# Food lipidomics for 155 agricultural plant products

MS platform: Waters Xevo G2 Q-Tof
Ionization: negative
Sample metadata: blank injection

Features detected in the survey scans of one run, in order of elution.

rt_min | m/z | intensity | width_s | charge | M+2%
4.00 | 322.715 | 5.4e2 | 4 | - | -
4.00 | 324.715 | 3.8e2 | 5 | - | -
4.00 | 695.464 | 3.0e2 | 3 | - | -
4.00 | 148.050 | 3.2e2 | 1 | - | -
4.00 | 263.890 | 2.3e2 | 4 | - | -
4.01 | 255.825 | 4.1e2 | 3 | - | -
4.01 | 146.964 | 3.4e2 | 4 | - | -
4.02 | 164.833 | 2.2e2 | 2 | - | -
4.02 | 671.472 | 2.1e2 | 2 | - | -
4.02 | 288.753 | 1.3e2 | 3 | - | -
4.02 | 100.932 | 1.2e2 | 2 | - | -
4.03 | 299.200 | 3.2e2 | 2 | - | -
4.03 | 142.884 | 2.8e2 | 2 | - | -
4.04 | 297.863 | 2.7e2 | 2 | - | -
4.04 | 145.049 | 2.2e2 | 2 | - | -
4.04 | 669.442 | 1.3e2 | 2 | - | -
4.05 | 341.919 | 1.4e2 | 3 | - | -
4.05 | 142.876 | 3.1e2 | 2 | - | -
4.05 | 134.035 | 3.4e2 | 2 | - | -
4.06 | 168.886 | 4.0e2 | 2 | - | -
4.06 | 120.054 | 2.3e2 | 2 | - | -
4.06 | 121.039 | 2.2e2 | 2 | - | -
4.06 | 119.948 | 2.0e2 | 2 | - | -
4.06 | 146.966 | 1.8e2 | 2 | - | -
4.07 | 144.881 | 4.8e2 | 3 | - | -
4.08 | 191.019 | 2.3e2 | 2 | - | -
4.08 | 318.718 | 1.8e2 | 2 | - | -
4.08 | 320.714 | 4.0e2 | 2 | - | -
4.08 | 671.471 | 2.7e2 | 2 | - | -
4.08 | 136.052 | 2.4e2 | 4 | - | -
4.08 | 245.897 | 2.2e2 | 2 | - | -
4.08 | 138.019 | 1.6e2 | 3 | - | -
4.08 | 164.838 | 3.5e2 | 3 | - | -
4.08 | 299.862 | 1.6e2 | 3 | - | -
4.09 | 107.022 | 2.7e2 | 3 | - | -
4.09 | 297.871 | 2.5e2 | 2 | - | -
4.09 | 189.862 | 1.9e2 | 2 | - | -
4.09 | 170.886 | 1.7e2 | 2 | - | -
4.09 | 220.844 | 1.3e2 | 3 | - | -
4.09 | 187.860 | 3.6e2 | 2 | - | -
4.09 | 223.839 | 2.2e2 | 2 | - | -
4.10 | 164.833 | 3.5e2 | 2 | - | -
4.10 | 189.858 | 3.2e2 | 2 | - | -
4.10 | 190.852 | 1.9e2 | 3 | - | -
4.11 | 106.043 | 3.9e2 | 2 | - | -
4.11 | 299.202 | 2.1e2 | 2 | - | -
4.11 | 261.890 | 2.3e2 | 2 | - | -
4.11 | 130.041 | 1.6e2 | 2 | - | -
4.12 | 286.753 | 1.2e2 | 3 | - | -
4.12 | 199.805 | 4.2e2 | 3 | - | -
4.12 | 123.056 | 2.0e2 | 3 | - | -
4.13 | 119.025 | 2.6e2 | 1 | - | -
4.13 | 137.035 | 1.3e2 | 3 | - | -
4.14 | 191.019 | 2.1e2 | 2 | - | -
4.14 | 318.725 | 1.8e2 | 1 | - | -
4.14 | 133.040 | 3.3e2 | 1 | - | -
4.15 | 146.964 | 2.9e2 | 7 | - | -
4.15 | 182.839 | 3.2e2 | 2 | - | -
4.16 | 169.878 | 2.3e2 | 2 | - | -
4.16 | 223.842 | 2.2e2 | 3 | - | -
4.16 | 318.717 | 2.0e2 | 2 | - | -
4.16 | 116.027 | 1.9e2 | 2 | - | -
4.16 | 164.838 | 3.1e2 | 3 | - | -
4.17 | 297.869 | 1.8e2 | 2 | - | -
4.17 | 123.053 | 1.2e2 | 2 | - | -
4.17 | 141.867 | 2.6e2 | 3 | - | -
4.17 | 121.039 | 2.1e2 | 3 | - | -
4.17 | 324.714 | 2.1e2 | 3 | - | -
4.18 | 160.840 | 5.4e2 | 5 | - | -
4.18 | 189.863 | 3.6e2 | 3 | - | -
4.18 | 255.822 | 3.6e2 | 3 | - | -
4.20 | 286.754 | 1.5e2 | 1 | - | -
4.20 | 169.875 | 1.5e2 | 1 | - | -
4.20 | 243.898 | 2.5e2 | 3 | - | -
4.21 | 137.038 | 1.7e2 | 1 | - | -
4.21 | 143.864 | 1.5e2 | 4 | - | -
4.21 | 162.841 | 5.5e2 | 2 | - | -
4.21 | 261.890 | 3.2e2 | 3 | - | -
4.21 | 671.463 | 3.0e2 | 5 | - | -
4.21 | 141.863 | 3.2e2 | 2 | - | -
4.23 | 148.051 | 4.2e2 | 4 | - | -
4.23 | 107.028 | 2.0e2 | 4 | - | -
4.23 | 159.066 | 1.4e2 | 2 | - | -
4.24 | 303.942 | 4.1e2 | 2 | - | -
4.24 | 106.038 | 3.3e2 | 1 | - | -
4.24 | 121.035 | 3.3e2 | 1 | - | -
4.25 | 320.718 | 5.0e2 | 2 | - | -
4.25 | 119.026 | 2.4e2 | 1 | - | -
4.25 | 146.879 | 1.6e2 | 1 | - | -
4.25 | 261.892 | 2.8e2 | 4 | - | -
4.25 | 339.919 | 1.2e2 | 2 | - | -
4.26 | 130.036 | 3.6e2 | 1 | - | -
4.27 | 259.816 | 2.4e2 | 2 | - | -
4.27 | 263.897 | 5.7e2 | 2 | - | -
4.27 | 162.838 | 4.3e2 | 2 | - | -
4.27 | 157.048 | 2.7e2 | 1 | - | -
4.28 | 286.753 | 2.1e2 | 3 | - | -
4.28 | 324.712 | 5.4e2 | 3 | - | -
4.28 | 191.021 | 4.2e2 | 2 | - | -
4.28 | 141.868 | 2.9e2 | 2 | - | -
4.28 | 123.057 | 1.7e2 | 3 | - | -
4.29 | 144.882 | 4.7e2 | 6 | - | -
4.29 | 322.721 | 5.4e2 | 2 | - | -
4.29 | 122.037 | 1.8e2 | 3 | - | -
4.30 | 181.939 | 2.6e2 | 2 | - | -
4.30 | 137.007 | 2.1e2 | 2 | - | -
4.30 | 201.801 | 2.0e2 | 2 | - | -
4.31 | 100.934 | 2.8e2 | 2 | - | -
4.32 | 187.861 | 3.4e2 | 1 | - | -
4.32 | 134.036 | 2.7e2 | 3 | - | -
4.32 | 299.203 | 3.9e2 | 4 | - | -
4.32 | 671.463 | 2.5e2 | 3 | - | -
4.33 | 146.967 | 5.1e2 | 2 | - | -
4.33 | 124.053 | 2.0e2 | 2 | - | -
4.33 | 259.814 | 1.5e2 | 4 | - | -
4.33 | 188.853 | 1.5e2 | 3 | - | -
4.33 | 199.806 | 5.5e2 | 4 | - | -
4.33 | 148.053 | 2.7e2 | 3 | - | -
4.34 | 189.859 | 5.3e2 | 2 | - | -
4.34 | 136.053 | 3.1e2 | 1 | - | -
4.35 | 167.879 | 1.6e2 | 2 | - | -
4.35 | 144.882 | 4.6e2 | 3 | - | -
4.35 | 695.478 | 2.3e2 | 3 | - | -
4.35 | 187.942 | 1.9e2 | 2 | - | -
4.36 | 223.838 | 4.6e2 | 2 | - | -
4.36 | 671.476 | 1.9e2 | 2 | - | -
4.36 | 318.715 | 1.7e2 | 3 | - | -
4.36 | 263.893 | 4.0e2 | 2 | - | -
4.36 | 121.040 | 2.9e2 | 3 | - | -
4.36 | 187.857 | 2.8e2 | 2 | - | -
4.37 | 187.861 | 4.1e2 | 4 | - | -
4.37 | 160.841 | 5.4e2 | 6 | - | -
4.37 | 257.820 | 4.9e2 | 1 | - | -
4.37 | 695.460 | 3.5e2 | 2 | - | -
4.37 | 243.899 | 2.5e2 | 2 | - | -
4.38 | 672.484 | 1.9e2 | 2 | - | -
4.38 | 144.059 | 1.3e2 | 2 | - | -
4.38 | 758.462 | 1.3e2 | 2 | - | -
4.38 | 671.465 | 2.3e2 | 2 | - | -
4.38 | 129.021 | 1.9e2 | 2 | - | -
4.38 | 299.867 | 2.4e2 | 1 | - | -
4.39 | 261.892 | 3.9e2 | 1 | - | -
4.39 | 297.871 | 2.6e2 | 2 | - | -
4.39 | 181.934 | 1.2e2 | 2 | - | -
4.40 | 162.835 | 2.9e2 | 1 | - | -
4.40 | 430.635 | 2.3e2 | 3 | - | -
4.40 | 223.844 | 2.6e2 | 1 | - | -
4.40 | 191.857 | 2.1e2 | 1 | - | -
4.40 | 158.977 | 1.9e2 | 3 | - | -
4.40 | 428.635 | 1.2e2 | 2 | - | -
4.41 | 324.714 | 3.4e2 | 6 | - | -
4.41 | 107.025 | 2.6e2 | 4 | - | -
4.41 | 111.008 | 1.5e2 | 2 | - | -
4.41 | 320.717 | 5.2e2 | 6 | - | -
4.41 | 134.033 | 1.7e2 | 1 | - | -
4.41 | 139.005 | 1.5e2 | 2 | - | -
4.42 | 671.476 | 4.7e2 | 3 | - | -
4.42 | 299.202 | 2.8e2 | 3 | - | -
4.42 | 121.045 | 2.1e2 | 1 | - | -
4.43 | 199.805 | 5.1e2 | 4 | - | -
4.43 | 695.454 | 3.6e2 | 2 | - | -
4.43 | 169.876 | 2.0e2 | 3 | - | -
4.43 | 148.050 | 1.8e2 | 5 | - | -
4.43 | 222.843 | 1.8e2 | 2 | - | -
4.43 | 121.027 | 1.5e2 | 2 | - | -
4.43 | 138.019 | 2.1e2 | 2 | - | -
4.44 | 257.821 | 5.2e2 | 3 | - | -
4.44 | 182.835 | 1.9e2 | 2 | - | -
4.44 | 190.855 | 1.5e2 | 2 | - | -
4.45 | 141.871 | 2.3e2 | 1 | - | -
4.45 | 162.839 | 5.5e2 | 4 | - | -
4.45 | 255.822 | 4.9e2 | 2 | - | -
4.45 | 146.967 | 2.9e2 | 4 | - | -
4.45 | 124.053 | 2.0e2 | 3 | - | -
4.45 | 112.983 | 1.3e2 | 2 | - | -
4.46 | 669.451 | 1.5e2 | 3 | - | -
4.47 | 148.053 | 2.4e2 | 3 | - | -
4.47 | 121.038 | 3.4e2 | 1 | - | -
4.47 | 138.021 | 1.6e2 | 2 | - | -
4.48 | 137.035 | 4.0e2 | 2 | - | -
4.48 | 263.887 | 3.2e2 | 3 | - | -
4.48 | 191.859 | 1.8e2 | 2 | - | -
4.48 | 189.860 | 3.4e2 | 6 | - | -
4.48 | 243.897 | 2.9e2 | 2 | - | -
4.48 | 100.933 | 2.6e2 | 2 | - | -
4.49 | 107.026 | 2.2e2 | 5 | - | -
4.50 | 106.043 | 2.2e2 | 2 | - | -
4.50 | 695.484 | 2.0e2 | 3 | - | -
4.51 | 182.835 | 2.2e2 | 3 | - | -
4.51 | 168.883 | 1.6e2 | 2 | - | -
4.51 | 299.194 | 3.0e2 | 2 | - | -
4.51 | 142.885 | 5.7e2 | 1 | - | -
4.51 | 162.838 | 5.5e2 | 2 | - | -
4.52 | 263.884 | 2.7e2 | 3 | - | -
4.52 | 257.824 | 3.9e2 | 3 | - | -
4.52 | 259.818 | 3.7e2 | 1 | - | -
4.52 | 137.008 | 1.2e2 | 2 | - | -
4.53 | 116.025 | 2.2e2 | 2 | - | -
4.53 | 245.896 | 1.4e2 | 2 | - | -
4.53 | 189.857 | 5.1e2 | 2 | - | -
4.53 | 191.018 | 3.6e2 | 3 | - | -
4.53 | 187.866 | 2.7e2 | 3 | - | -
4.54 | 142.881 | 5.2e2 | 2 | - | -
4.54 | 671.458 | 2.8e2 | 2 | - | -
4.54 | 148.047 | 3.0e2 | 2 | - | -
4.54 | 136.054 | 1.8e2 | 2 | - | -
4.55 | 169.877 | 3.2e2 | 2 | - | -
4.55 | 123.057 | 2.2e2 | 2 | - | -
4.55 | 318.720 | 1.9e2 | 3 | - | -
4.55 | 216.912 | 1.2e2 | 2 | - | -
4.56 | 299.205 | 4.0e2 | 3 | - | -
4.56 | 259.814 | 1.6e2 | 2 | - | -
4.56 | 191.016 | 3.9e2 | 1 | - | -
4.56 | 259.820 | 2.8e2 | 2 | - | -
4.57 | 187.861 | 4.6e2 | 5 | - | -
4.57 | 139.051 | 2.6e2 | 2 | - | -
4.57 | 106.041 | 2.1e2 | 2 | - | -
4.58 | 223.843 | 2.2e2 | 5 | - | -
4.58 | 119.947 | 2.1e2 | 3 | - | -
4.58 | 134.039 | 2.0e2 | 4 | - | -
4.59 | 162.840 | 4.8e2 | 3 | - | -
4.59 | 297.869 | 2.2e2 | 5 | - | -
4.59 | 169.881 | 1.6e2 | 2 | - | -
4.60 | 695.471 | 3.6e2 | 3 | - | -
4.60 | 191.861 | 2.6e2 | 3 | - | -
4.60 | 146.965 | 3.7e2 | 1 | - | -
4.60 | 121.043 | 4.3e2 | 2 | - | -
4.60 | 255.826 | 3.3e2 | 3 | - | -
4.60 | 111.007 | 1.7e2 | 3 | - | -
4.61 | 320.718 | 5.6e2 | 7 | - | -
4.61 | 257.822 | 4.9e2 | 4 | - | -
4.61 | 339.918 | 1.8e2 | 2 | - | -
4.62 | 123.052 | 2.1e2 | 2 | - | -
4.63 | 671.468 | 3.7e2 | 1 | - | -
4.63 | 184.055 | 1.4e2 | 3 | - | -
4.64 | 123.057 | 2.5e2 | 2 | - | -
4.64 | 697.476 | 2.5e2 | 4 | - | -
4.64 | 162.841 | 2.5e2 | 1 | - | -
4.64 | 121.039 | 2.6e2 | 2 | - | -
4.65 | 318.718 | 4.0e2 | 2 | - | -
4.65 | 299.203 | 3.3e2 | 2 | - | -
4.65 | 164.839 | 2.6e2 | 2 | - | -
4.65 | 146.961 | 1.7e2 | 2 | - | -
4.65 | 160.846 | 4.4e2 | 3 | - | -
4.65 | 259.816 | 1.9e2 | 1 | - | -
4.66 | 299.868 | 4.6e2 | 2 | - | -
4.66 | 107.023 | 3.4e2 | 2 | - | -
4.66 | 187.856 | 2.9e2 | 4 | - | -
4.66 | 672.465 | 1.6e2 | 3 | - | -
4.66 | 182.840 | 3.0e2 | 3 | - | -
4.66 | 187.869 | 2.1e2 | 2 | - | -
4.66 | 169.054 | 1.6e2 | 2 | - | -
4.67 | 572.505 | 5.5e2 | 2 | - | -
4.67 | 160.844 | 5.0e2 | 2 | - | -
4.67 | 120.056 | 1.3e2 | 3 | - | -
4.67 | 162.837 | 4.8e2 | 3 | - | -
4.67 | 148.050 | 1.9e2 | 1 | - | -
4.68 | 669.455 | 2.6e2 | 5 | - | -
4.68 | 201.803 | 2.4e2 | 2 | - | -
4.68 | 100.931 | 1.4e2 | 2 | - | -
4.68 | 137.032 | 1.3e2 | 3 | - | -
4.68 | 297.873 | 3.9e2 | 1 | - | -
4.68 | 134.035 | 2.7e2 | 3 | - | -
4.68 | 324.716 | 4.7e2 | 4 | - | -
4.68 | 322.712 | 3.6e2 | 2 | - | -
4.68 | 245.894 | 2.0e2 | 2 | - | -
4.68 | 130.039 | 1.9e2 | 2 | - | -
4.69 | 695.462 | 5.0e2 | 2 | - | -
4.69 | 123.054 | 3.0e2 | 4 | - | -
4.69 | 164.837 | 2.2e2 | 3 | - | -
4.69 | 119.026 | 1.6e2 | 2 | - | -
4.69 | 216.907 | 2.8e2 | 2 | - | -
4.70 | 141.869 | 2.9e2 | 4 | - | -
4.70 | 111.008 | 1.8e2 | 5 | - | -
4.71 | 158.978 | 1.5e2 | 2 | - | -
4.71 | 142.881 | 4.9e2 | 3 | - | -
4.71 | 261.895 | 5.0e2 | 3 | - | -
4.71 | 100.932 | 1.6e2 | 2 | - | -
4.72 | 574.506 | 2.5e2 | 2 | - | -
4.72 | 191.021 | 2.3e2 | 3 | - | -
4.72 | 214.884 | 1.4e2 | 3 | - | -
4.72 | 297.874 | 5.3e2 | 2 | - | -
4.72 | 187.864 | 2.8e2 | 2 | - | -
4.72 | 133.046 | 1.5e2 | 3 | - | -
4.73 | 288.755 | 1.7e2 | 2 | - | -
4.73 | 116.024 | 1.5e2 | 3 | - | -
4.73 | 216.913 | 1.3e2 | 2 | - | -
4.73 | 160.843 | 3.8e2 | 3 | - | -
4.73 | 146.959 | 2.9e2 | 2 | - | -
4.74 | 122.034 | 3.0e2 | 2 | - | -
4.74 | 695.461 | 4.8e2 | 2 | - | -
4.74 | 142.879 | 4.6e2 | 3 | - | -
4.74 | 318.724 | 1.9e2 | 3 | - | -
4.75 | 130.040 | 4.7e2 | 4 | - | -
4.75 | 671.466 | 2.1e2 | 3 | - | -
4.76 | 191.858 | 1.7e2 | 2 | - | -
4.76 | 318.716 | 1.9e2 | 3 | - | -
4.76 | 669.442 | 1.4e2 | 3 | - | -
4.76 | 339.919 | 1.4e2 | 2 | - | -
4.76 | 107.030 | 3.1e2 | 2 | - | -
4.76 | 181.939 | 2.5e2 | 2 | - | -
4.76 | 139.051 | 1.2e2 | 3 | - | -
4.77 | 199.808 | 5.5e2 | 2 | - | -
4.77 | 324.714 | 3.6e2 | 2 | - | -
4.77 | 243.897 | 2.6e2 | 2 | - | -
4.77 | 164.835 | 2.1e2 | 3 | - | -
4.77 | 141.865 | 2.4e2 | 2 | - | -
4.77 | 134.037 | 1.8e2 | 2 | - | -
4.77 | 216.887 | 1.5e2 | 1 | - | -
4.79 | 257.819 | 4.2e2 | 6 | - | -
4.79 | 162.839 | 3.6e2 | 5 | - | -
4.79 | 146.882 | 2.6e2 | 3 | - | -
4.79 | 190.852 | 1.4e2 | 2 | - | -
4.79 | 137.035 | 2.6e2 | 2 | - | -
4.79 | 142.884 | 4.5e2 | 3 | - | -
4.79 | 189.860 | 4.0e2 | 2 | - | -
4.79 | 324.721 | 2.0e2 | 3 | - | -
4.79 | 164.840 | 1.8e2 | 1 | - | -
4.79 | 167.876 | 1.4e2 | 3 | - | -
4.80 | 160.841 | 5.0e2 | 5 | - | -
4.80 | 144.881 | 3.1e2 | 2 | - | -
4.80 | 216.911 | 2.9e2 | 4 | - | -
4.80 | 148.055 | 2.1e2 | 2 | - | -
4.81 | 243.898 | 4.3e2 | 4 | - | -
4.81 | 299.866 | 3.0e2 | 2 | - | -
4.81 | 216.876 | 2.7e2 | 1 | - | -
4.81 | 146.966 | 5.1e2 | 2 | - | -
4.81 | 187.863 | 3.0e2 | 2 | - | -
4.81 | 106.042 | 1.8e2 | 1 | - | -
4.82 | 671.460 | 4.2e2 | 3 | - | -
4.82 | 107.026 | 4.1e2 | 2 | - | -
4.82 | 299.200 | 1.6e2 | 2 | - | -
4.82 | 142.879 | 2.9e2 | 3 | - | -
4.83 | 199.804 | 4.9e2 | 3 | - | -
4.83 | 100.932 | 3.0e2 | 3 | - | -
4.83 | 181.936 | 1.8e2 | 2 | - | -
4.83 | 672.469 | 1.9e2 | 2 | - | -
4.84 | 169.876 | 1.7e2 | 1 | - | -
4.84 | 223.841 | 1.6e2 | 2 | - | -
4.85 | 324.720 | 3.6e2 | 2 | - | -
4.85 | 144.881 | 4.8e2 | 2 | - | -
4.85 | 119.949 | 2.5e2 | 2 | - | -
4.86 | 127.053 | 2.0e2 | 1 | - | -
4.86 | 696.480 | 1.8e2 | 2 | - | -
4.86 | 141.866 | 2.6e2 | 3 | - | -
4.87 | 257.823 | 3.8e2 | 2 | - | -
4.87 | 322.716 | 5.2e2 | 2 | - | -
4.87 | 119.027 | 1.8e2 | 4 | - | -
4.88 | 137.025 | 2.6e2 | 2 | - | -
4.88 | 162.898 | 1.4e2 | 2 | - | -
4.89 | 144.882 | 3.9e2 | 2 | - | -
4.89 | 187.859 | 3.3e2 | 4 | - | -
4.89 | 121.037 | 2.2e2 | 1 | - | -
4.89 | 263.895 | 2.0e2 | 3 | - | -
4.89 | 318.722 | 2.4e2 | 6 | - | -
4.90 | 218.872 | 2.4e2 | 2 | - | -
4.90 | 182.833 | 2.2e2 | 4 | - | -
4.90 | 261.894 | 4.5e2 | 1 | - | -
4.90 | 259.815 | 2.0e2 | 2 | - | -
4.90 | 133.041 | 1.6e2 | 4 | - | -
4.91 | 324.711 | 3.6e2 | 1 | - | -
4.91 | 187.864 | 3.4e2 | 2 | - | -
4.91 | 286.753 | 2.4e2 | 2 | - | -
4.91 | 134.868 | 2.1e2 | 3 | - | -
4.91 | 148.047 | 1.6e2 | 4 | - | -
4.92 | 162.842 | 4.5e2 | 7 | - | -
4.92 | 144.879 | 2.5e2 | 2 | - | -
4.92 | 190.854 | 1.5e2 | 3 | - | -
4.92 | 164.843 | 4.0e2 | 2 | - | -
4.92 | 122.036 | 2.7e2 | 2 | - | -
4.94 | 671.472 | 2.8e2 | 5 | - | -
4.94 | 299.202 | 2.6e2 | 3 | - | -
4.95 | 160.844 | 2.9e2 | 2 | - | -
4.95 | 107.024 | 2.4e2 | 5 | - | -
4.95 | 123.052 | 1.3e2 | 4 | - | -
4.95 | 146.964 | 5.2e2 | 1 | - | -
4.95 | 263.885 | 2.1e2 | 2 | - | -
4.95 | 127.052 | 1.5e2 | 3 | - | -
4.96 | 695.453 | 4.8e2 | 2 | - | -
4.96 | 187.863 | 2.4e2 | 2 | - | -
4.96 | 261.896 | 3.7e2 | 1 | - | -
4.96 | 164.835 | 2.7e2 | 2 | - | -
4.96 | 136.055 | 1.5e2 | 3 | - | -
4.97 | 259.819 | 2.2e2 | 2 | - | -
4.98 | 320.714 | 4.1e2 | 2 | - | -
4.98 | 191.018 | 2.5e2 | 2 | - | -
4.98 | 123.058 | 2.4e2 | 4 | - | -
4.98 | 122.038 | 2.3e2 | 3 | - | -
4.98 | 182.838 | 5.0e2 | 2 | - | -
4.98 | 162.839 | 3.8e2 | 2 | - | -
4.98 | 164.840 | 3.1e2 | 2 | - | -
4.98 | 120.058 | 2.0e2 | 3 | - | -
4.99 | 257.820 | 5.3e2 | 4 | - | -
4.99 | 142.883 | 5.3e2 | 2 | - | -
4.99 | 318.719 | 3.8e2 | 3 | - | -
5.00 | 324.715 | 4.1e2 | 6 | - | -
5.00 | 299.199 | 3.5e2 | 3 | - | -
5.00 | 169.877 | 1.4e2 | 2 | - | -
5.01 | 695.478 | 4.9e2 | 1 | - | -
5.01 | 160.845 | 3.8e2 | 4 | - | -
